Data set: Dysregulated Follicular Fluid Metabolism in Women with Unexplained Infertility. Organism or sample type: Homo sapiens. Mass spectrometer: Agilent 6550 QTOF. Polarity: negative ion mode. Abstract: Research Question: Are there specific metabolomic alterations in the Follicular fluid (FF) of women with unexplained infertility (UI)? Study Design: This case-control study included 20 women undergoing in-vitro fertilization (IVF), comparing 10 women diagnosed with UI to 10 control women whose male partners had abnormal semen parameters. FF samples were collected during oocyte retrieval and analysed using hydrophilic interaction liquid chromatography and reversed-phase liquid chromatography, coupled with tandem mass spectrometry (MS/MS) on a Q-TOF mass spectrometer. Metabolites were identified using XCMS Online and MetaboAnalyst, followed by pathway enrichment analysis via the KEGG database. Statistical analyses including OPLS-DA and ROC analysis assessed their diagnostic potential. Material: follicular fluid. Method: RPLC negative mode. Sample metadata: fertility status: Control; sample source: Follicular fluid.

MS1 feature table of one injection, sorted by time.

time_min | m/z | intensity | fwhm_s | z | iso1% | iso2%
21.64 | 258.9928 | 4.2e2 | 13 | - | - | -
21.67 | 152.9743 | 1.0e3 | 17 | - | - | -
21.67 | 356.9132 | 5.0e2 | 17 | - | - | -
21.67 | 276.9312 | 3.6e2 | 9 | - | - | -
21.67 | 264.9815 | 3.5e2 | 7 | - | - | -
21.71 | 166.9889 | 4.2e2 | 16 | - | - | -
21.71 | 214.9961 | 3.9e2 | 19 | - | - | -
21.73 | 154.9523 | 1.1e3 | 40 | - | - | -
21.73 | 222.8385 | 6.6e2 | 31 | - | - | -
21.73 | 407.8940 | 4.1e2 | 10 | - | - | -
21.73 | 130.9625 | 3.1e2 | 11 | - | - | -
21.74 | 142.9888 | 5.6e2 | 52 | - | - | -
21.74 | 136.8594 | 5.4e2 | 31 | - | - | -
21.74 | 216.9133 | 3.1e2 | 11 | - | - | -
21.76 | 170.8284 | 9.1e2 | 30 | - | - | -
21.76 | 265.8442 | 5.5e2 | 25 | - | - | -
21.76 | 306.9301 | 5.3e2 | 21 | - | - | -
21.76 | 146.9826 | 4.7e2 | 16 | - | - | -
21.76 | 250.8974 | 4.6e2 | 13 | - | - | -
21.76 | 264.9858 | 4.4e2 | 11 | - | - | -
21.76 | 180.8544 | 4.3e2 | 20 | - | - | -
21.76 | 121.0254 | 4.1e2 | 18 | - | - | -
21.78 | 182.9501 | 1.1e3 | 21 | - | - | -
21.78 | 331.9130 | 7.1e2 | 59 | - | - | -
21.78 | 256.8159 | 6.6e2 | 65 | - | - | -
21.78 | 216.9848 | 6.2e2 | 41 | - | - | -
21.78 | 198.9960 | 3.8e2 | 18 | - | - | -
21.78 | 257.9192 | 3.6e2 | 23 | - | - | -
21.79 | 283.2540 | 9.6e2 | 18 | - | - | -
21.79 | 262.7761 | 8.9e2 | 17 | - | - | -
21.79 | 162.9950 | 6.3e2 | 10 | - | - | -
21.79 | 202.9900 | 4.1e2 | 6 | - | - | -
21.79 | 318.9752 | 3.4e2 | 14 | - | - | -
21.79 | 128.9931 | 2.9e2 | 6 | - | - | -
21.81 | 228.9556 | 8.0e2 | 12 | - | - | -
21.81 | 260.7806 | 7.8e2 | 27 | - | - | -
21.81 | 141.8656 | 7.4e2 | 17 | - | - | -
21.81 | 270.8558 | 5.2e2 | 8 | - | - | -
21.81 | 212.9668 | 4.4e2 | 13 | - | - | -
21.83 | 165.8316 | 6.4e2 | 22 | - | - | -
21.83 | 320.7367 | 4.0e2 | 18 | - | - | -
21.83 | 315.8260 | 3.6e2 | 8 | - | - | -
21.84 | 258.9150 | 1.3e3 | 39 | - | - | -
21.84 | 222.9183 | 5.0e2 | 26 | - | - | -
21.84 | 144.9892 | 4.5e2 | 16 | - | - | -
21.84 | 262.9849 | 4.1e2 | 20 | - | - | -
21.84 | 190.8868 | 3.6e2 | 21 | - | - | -
21.84 | 244.9806 | 3.4e2 | 7 | - | - | -
21.84 | 103.9155 | 3.4e2 | 12 | - | - | -
21.88 | 256.7602 | 4.9e2 | 9 | - | - | -
21.88 | 144.9424 | 4.9e2 | 9 | - | - | -
21.88 | 196.9783 | 3.9e2 | 8 | - | - | -
21.89 | 192.8831 | 5.5e2 | 16 | - | - | -
21.89 | 178.9879 | 4.8e2 | 16 | - | - | -
21.89 | 202.9862 | 3.6e2 | 12 | - | - | -
21.91 | 132.8795 | 2.6e3 | 31 | - | - | -
21.91 | 194.8990 | 6.0e2 | 14 | - | - | -
21.91 | 260.9278 | 5.0e2 | 9 | - | - | -
21.91 | 236.8902 | 4.8e2 | 10 | - | - | -
21.93 | 283.2578 | 1.1e3 | 11 | - | - | -
21.93 | 242.9820 | 7.9e2 | 16 | - | - | -
21.93 | 246.9217 | 7.3e2 | 11 | - | - | -
21.93 | 171.0110 | 3.1e2 | 9 | - | - | -
21.93 | 152.8551 | 3.0e2 | 9 | - | - | -
21.94 | 214.9205 | 6.0e2 | 49 | - | - | -
21.94 | 212.9907 | 4.8e2 | 12 | - | - | -
21.94 | 170.8788 | 4.1e2 | 16 | - | - | -
21.94 | 258.9953 | 3.9e2 | 10 | - | - | -
21.94 | 114.9276 | 3.8e2 | 20 | - | - | -
21.96 | 232.9208 | 9.1e2 | 28 | - | - | -
21.96 | 268.7943 | 8.5e2 | 20 | - | - | -
21.96 | 230.8994 | 5.2e2 | 10 | - | - | -
21.96 | 158.9757 | 3.5e2 | 11 | - | - | -
21.98 | 258.7588 | 5.3e2 | 73 | - | - | -
21.98 | 358.9884 | 4.4e2 | 10 | - | - | -
21.99 | 192.8787 | 6.2e2 | 38 | - | - | -
22.01 | 180.9842 | 9.2e2 | 18 | - | - | -
22.01 | 182.9453 | 6.9e2 | 9 | - | - | -
22.01 | 222.8407 | 6.3e2 | 12 | - | - | -
22.01 | 355.0125 | 4.4e2 | 14 | - | - | -
22.01 | 214.8492 | 4.0e2 | 14 | - | - | -
22.01 | 173.8370 | 3.9e2 | 22 | - | - | -
22.01 | 276.9873 | 3.9e2 | 17 | - | - | -
22.03 | 315.8266 | 4.6e2 | 24 | - | - | -
22.04 | 266.9776 | 4.5e2 | 8 | - | - | -
22.04 | 254.7644 | 4.4e2 | 28 | - | - | -
22.04 | 126.8997 | 3.4e2 | 9 | - | - | -
22.08 | 296.9443 | 5.4e2 | 54 | - | - | -
22.08 | 214.9172 | 5.2e2 | 10 | - | - | -
22.08 | 250.8936 | 4.7e2 | 10 | - | - | -
22.08 | 210.9936 | 4.0e2 | 10 | - | - | -
22.08 | 292.8962 | 3.6e2 | 16 | - | - | -
22.08 | 190.9887 | 2.9e2 | 8 | - | - | -
22.10 | 268.9067 | 8.2e2 | 46 | - | - | -
22.10 | 118.0261 | 6.2e2 | 18 | - | - | -
22.10 | 194.9841 | 5.0e2 | 9 | - | - | -
22.10 | 266.9832 | 4.7e2 | 10 | - | - | -
22.10 | 187.8687 | 3.6e2 | 34 | - | - | -
22.10 | 232.9783 | 3.3e2 | 8 | - | - | -
22.11 | 261.8089 | 4.2e2 | 22 | - | - | -
22.11 | 130.9641 | 3.8e2 | 8 | - | - | -
22.11 | 230.9991 | 3.6e2 | 13 | - | - | -
22.11 | 320.7352 | 3.5e2 | 8 | - | - | -
22.11 | 148.9462 | 3.3e2 | 17 | - | - | -
22.11 | 374.9844 | 2.9e2 | 10 | - | - | -
22.11 | 373.0004 | 2.7e2 | 7 | - | - | -
22.13 | 136.8595 | 4.8e2 | 8 | - | - | -
22.13 | 236.9910 | 4.1e2 | 14 | - | - | -
22.13 | 170.8832 | 3.9e2 | 6 | - | - | -
22.13 | 372.9281 | 3.8e2 | 10 | - | - | -
22.13 | 238.8906 | 3.2e2 | 6 | - | - | -
22.15 | 246.9186 | 7.4e2 | 43 | - | - | -
22.15 | 252.9359 | 7.2e2 | 12 | - | - | -
22.15 | 253.8209 | 5.8e2 | 87 | - | - | -
22.15 | 196.9391 | 4.4e2 | 19 | - | - | -
22.15 | 146.9833 | 3.5e2 | 14 | - | - | -
22.16 | 212.8886 | 5.7e2 | 26 | - | - | -
22.16 | 144.9876 | 2.9e2 | 15 | - | - | -
22.18 | 306.9323 | 5.2e2 | 11 | - | - | -
22.18 | 356.9121 | 4.4e2 | 23 | - | - | -
22.18 | 270.8560 | 4.3e2 | 12 | - | - | -
22.18 | 121.0257 | 4.1e2 | 46 | - | - | -
22.18 | 260.9935 | 3.2e2 | 10 | - | - | -
22.21 | 200.9158 | 9.4e2 | 153 | - | - | -
22.21 | 332.9107 | 5.8e2 | 17 | - | - | -
22.21 | 331.9130 | 5.5e2 | 24 | - | - | -
22.21 | 266.9832 | 5.1e2 | 23 | - | - | -
22.21 | 236.8910 | 4.5e2 | 9 | - | - | -
22.23 | 182.9499 | 1.1e3 | 31 | - | - | -
22.23 | 103.9166 | 5.3e2 | 7 | - | - | -
22.25 | 112.9190 | 4.3e2 | 13 | - | - | -
22.25 | 288.8681 | 4.2e2 | 29 | - | - | -
22.25 | 228.8446 | 4.1e2 | 12 | - | - | -
22.25 | 299.0098 | 3.6e2 | 10 | - | - | -
22.25 | 145.8797 | 3.6e2 | 11 | - | - | -
22.25 | 322.7315 | 2.9e2 | 10 | - | - | -
22.28 | 179.8371 | 7.2e2 | 125 | - | - | -
22.28 | 220.9793 | 6.0e2 | 64 | - | - | -
22.28 | 266.7913 | 5.3e2 | 15 | - | - | -
22.28 | 165.8327 | 4.7e2 | 11 | - | - | -
22.30 | 210.9436 | 7.4e2 | 39 | - | - | -
22.30 | 202.8230 | 5.5e2 | 53 | - | - | -
22.30 | 164.9930 | 3.1e2 | 7 | - | - | -
22.31 | 268.9082 | 7.0e2 | 23 | - | - | -
22.31 | 228.9558 | 6.0e2 | 10 | - | - | -
22.31 | 252.9380 | 5.5e2 | 10 | - | - | -
22.31 | 252.8949 | 4.0e2 | 20 | - | - | -
22.31 | 300.9871 | 3.8e2 | 6 | - | - | -
22.33 | 228.9845 | 6.9e2 | 32 | - | - | -
22.33 | 192.8818 | 6.3e2 | 11 | - | - | -
22.33 | 216.9865 | 5.3e2 | 9 | - | - | -
22.33 | 134.9137 | 4.6e2 | 11 | - | - | -
22.33 | 310.9089 | 4.5e2 | 29 | - | - | -
22.33 | 133.8829 | 3.9e2 | 27 | - | - | -
22.33 | 212.9663 | 3.7e2 | 10 | - | - | -
22.35 | 236.8944 | 4.6e2 | 11 | - | - | -
22.35 | 348.8749 | 4.5e2 | 5 | - | - | -
22.36 | 202.9129 | 6.0e2 | 23 | - | - | -
22.36 | 306.9300 | 5.6e2 | 10 | - | - | -
22.36 | 265.8418 | 5.4e2 | 18 | - | - | -
22.36 | 258.9935 | 4.0e2 | 6 | - | - | -
22.36 | 110.9219 | 2.8e2 | 10 | - | - | -
22.38 | 194.9228 | 7.7e2 | 12 | - | - | -
22.38 | 332.9069 | 4.4e2 | 5 | - | - | -
22.38 | 238.8877 | 3.5e2 | 12 | - | - | -
22.38 | 281.2409 | 3.2e2 | 8 | - | - | -
22.40 | 154.9434 | 1.2e3 | 12 | - | - | -
22.40 | 230.9816 | 8.7e2 | 68 | - | - | -
22.40 | 198.9963 | 5.0e2 | 11 | - | - | -
22.40 | 312.9026 | 4.6e2 | 12 | - | - | -
22.40 | 244.9947 | 3.4e2 | 7 | - | - | -
22.41 | 208.8409 | 4.3e2 | 16 | - | - | -
22.41 | 123.0043 | 4.1e2 | 14 | - | - | -
22.41 | 232.9801 | 3.9e2 | 19 | - | - | -
22.41 | 200.9554 | 3.7e2 | 10 | - | - | -
22.41 | 248.9158 | 3.3e2 | 9 | - | - | -
22.43 | 143.8805 | 1.0e3 | 22 | - | - | -
22.43 | 232.9185 | 9.2e2 | 14 | - | - | -
22.43 | 264.9856 | 6.2e2 | 31 | - | - | -
22.43 | 186.9937 | 5.0e2 | 10 | - | - | -
22.43 | 356.9123 | 5.0e2 | 8 | - | - | -
22.43 | 181.8924 | 4.8e2 | 5 | - | - | -
22.43 | 222.9183 | 4.4e2 | 30 | - | - | -
22.43 | 194.9817 | 3.7e2 | 11 | - | - | -
22.45 | 224.9915 | 5.0e2 | 8 | - | - | -
22.45 | 252.9350 | 4.9e2 | 7 | - | - | -
22.45 | 185.8724 | 4.7e2 | 10 | - | - | -
22.45 | 278.9358 | 4.5e2 | 30 | - | - | -
22.45 | 191.8116 | 4.0e2 | 6 | - | - | -
22.45 | 308.9914 | 4.0e2 | 34 | - | - | -
22.45 | 208.9804 | 4.0e2 | 13 | - | - | -
22.48 | 134.8622 | 1.1e3 | 16 | - | - | -
22.48 | 228.9530 | 5.7e2 | 13 | - | - | -
22.48 | 144.9430 | 4.5e2 | 12 | - | - | -
22.50 | 159.8418 | 1.1e3 | 119 | - | - | -
22.50 | 222.8370 | 9.7e2 | 29 | - | - | -
22.50 | 254.9813 | 7.5e2 | 63 | - | - | -
22.50 | 202.9104 | 3.6e2 | 9 | - | - | -
22.52 | 148.8871 | 3.9e2 | 12 | - | - | -
22.52 | 196.9798 | 3.6e2 | 12 | - | - | -
